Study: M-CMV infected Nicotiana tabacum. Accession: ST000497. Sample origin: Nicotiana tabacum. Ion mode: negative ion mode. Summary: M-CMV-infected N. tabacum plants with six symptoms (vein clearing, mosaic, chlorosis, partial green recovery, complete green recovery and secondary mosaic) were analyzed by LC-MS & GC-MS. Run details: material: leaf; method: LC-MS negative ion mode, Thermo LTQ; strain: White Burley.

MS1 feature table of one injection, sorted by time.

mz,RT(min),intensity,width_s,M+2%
99.0,0.68,1.0e5,6,-
373.1,0.68,8.1e4,2,9
173.1,0.68,4.8e4,2,-
366.1,0.68,4.2e4,2,-
89.0,0.68,3.5e4,104,-
372.2,0.68,3.1e4,2,-
232.1,0.68,3.0e4,3,-
105.0,0.68,2.3e4,3,-
167.1,0.68,2.3e4,3,-
325.1,0.68,2.3e4,2,-
184.1,0.68,1.8e4,3,-
83.0,0.68,1.6e4,2,-
360.2,0.68,1.6e4,2,-
305.2,0.68,1.4e4,2,-
168.2,0.68,1.3e4,3,-
341.1,0.68,1.1e4,3,-
117.1,0.68,1.1e4,8,-
359.1,0.68,1.1e4,2,-
354.1,0.68,1.0e4,2,-
268.0,0.68,9.1e3,4,-
395.1,0.68,8.3e3,3,-
81.0,0.68,7.9e3,6,-
166.1,0.68,7.0e3,5,-
84.9,0.68,6.8e3,2,-
179.0,0.69,3.1e5,3,-
242.0,0.69,3.6e4,3,-
215.1,0.69,3.4e4,2,-
157.1,0.69,2.9e4,3,-
285.9,0.69,2.3e4,4,-
217.0,0.69,1.4e4,3,-
225.0,0.69,1.4e4,3,-
404.2,0.69,1.2e4,3,-
102.1,0.69,1.2e4,15,-
151.1,0.69,1.0e4,4,-
219.0,0.69,9.5e3,8,-
311.1,0.69,8.3e3,2,-
88.1,0.69,8.2e3,5,-
435.1,0.69,7.3e3,2,-
133.0,0.70,2.5e4,8,-
164.0,0.70,1.6e4,3,-
